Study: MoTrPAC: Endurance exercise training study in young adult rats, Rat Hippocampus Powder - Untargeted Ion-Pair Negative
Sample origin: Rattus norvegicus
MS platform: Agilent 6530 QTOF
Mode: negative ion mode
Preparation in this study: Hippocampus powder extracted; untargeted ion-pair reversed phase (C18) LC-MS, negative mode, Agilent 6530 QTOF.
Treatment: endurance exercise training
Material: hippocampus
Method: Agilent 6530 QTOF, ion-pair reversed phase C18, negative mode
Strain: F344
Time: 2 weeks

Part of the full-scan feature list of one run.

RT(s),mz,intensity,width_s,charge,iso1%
334,465.065,3.7e3,5,-,-
334,435.958,3.5e3,8,1,25
334,347.027,1.5e3,9,-,-
334,483.075,1.3e3,4,-,-
334,578.123,1.2e3,5,-,-
334,696.972,1.2e3,8,-,-
335,661.035,9.3e2,5,-,-
336,189.005,1.7e3,9,-,-
336,628.882,1.7e3,5,1,39
336,142.999,1.7e3,12,-,-
336,89.025,8.8e2,9,-,-
337,471.052,1.6e3,6,-,-
337,417.948,1.5e3,10,-,-
337,630.903,1.4e3,16,-,-
337,117.020,1.1e3,5,-,-
337,399.938,9.9e2,12,-,-
337,304.079,9.0e2,6,-,-
337,808.945,8.7e2,11,-,-
338,632.912,1.4e3,10,1,62
338,630.897,1.3e3,11,-,-
338,373.039,1.0e3,13,-,-
339,596.944,2.5e3,11,1,45
339,422.928,2.0e3,10,-,-
339,830.925,1.4e3,7,-,-
339,565.033,1.2e3,9,-,-
339,796.973,1.1e3,12,-,-
339,897.996,1.1e3,9,-,-
340,129.020,2.6e3,16,-,-
340,351.056,1.6e3,5,-,-
340,895.987,1.2e3,7,-,-
341,723.976,1.5e3,11,1,59
341,401.954,1.2e3,10,-,-
341,512.031,1.1e3,9,-,-
341,59.015,1.1e3,11,-,-
341,145.014,9.0e2,5,-,-
342,266.090,3.8e3,6,-,-
342,645.122,1.8e3,10,-,-
342,699.042,1.1e3,8,-,-
343,647.136,2.1e3,9,-,-
343,721.966,1.7e3,8,-,-
343,112.988,1.6e3,10,-,-
343,115.004,1.4e3,10,-,-
343,99.009,1.2e3,12,-,-
343,238.996,9.0e2,13,-,-
344,738.201,2.0e3,6,-,-
344,690.024,1.3e3,9,-,-
344,1109.307,9.3e2,7,-,-
344,174.016,8.9e2,8,-,-
345,511.028,3.2e3,11,-,-
345,471.104,8.5e2,11,-,-
346,1096.026,2.8e3,5,1,24
346,961.991,2.6e3,6,-,-
346,966.001,2.0e3,10,1,37
346,1094.011,1.6e3,4,-,-
346,805.984,1.5e3,6,-,-
346,1062.017,1.2e3,5,-,-
347,462.033,9.3e2,9,-,-
349,196.029,9.5e2,5,-,-
350,1024.981,1.5e3,8,-,-
350,385.062,1.0e3,8,-,-
351,147.030,3.0e3,8,-,-
352,540.119,1.5e3,4,-,-
352,506.113,1.0e3,4,-,-
352,1040.035,9.5e2,6,-,-
352,401.057,8.9e2,6,-,-
353,518.137,3.9e3,5,-,-
353,102.976,3.1e3,4,-,-
353,87.009,2.4e3,8,-,-
353,57.035,9.7e2,13,-,-
354,209.031,3.6e3,6,-,-
354,429.058,3.1e3,4,-,-
354,1135.334,1.7e3,7,-,-
354,367.052,1.3e3,8,-,-
355,298.023,2.4e3,5,-,-
355,624.013,2.0e3,5,-,-
355,526.035,1.4e3,3,-,-
355,1112.023,1.3e3,3,-,-
355,1130.031,8.9e2,8,-,-
356,504.051,2.5e3,3,-,-
356,444.820,2.4e3,4,-,-
356,1017.971,1.9e3,5,-,-
356,625.014,1.5e3,4,-,-
356,778.021,1.4e3,7,-,-
356,790.651,1.1e3,5,-,-
356,440.999,9.1e2,4,-,-
356,918.943,8.7e2,5,-,-
357,888.629,2.7e3,4,-,-
357,541.789,2.7e3,4,-,-
357,820.967,2.6e3,7,-,-
357,684.831,2.3e3,4,-,-
357,314.906,2.2e3,12,-,-
357,216.928,1.6e3,8,-,-
357,512.836,1.5e3,5,-,-
357,196.951,1.5e3,5,-,-
357,782.804,1.4e3,4,-,-
357,443.812,1.3e3,4,-,-
357,688.105,1.1e3,5,-,-
358,510.859,2.2e3,6,-,-
358,608.835,1.3e3,6,-,-
358,706.812,1.0e3,5,-,-
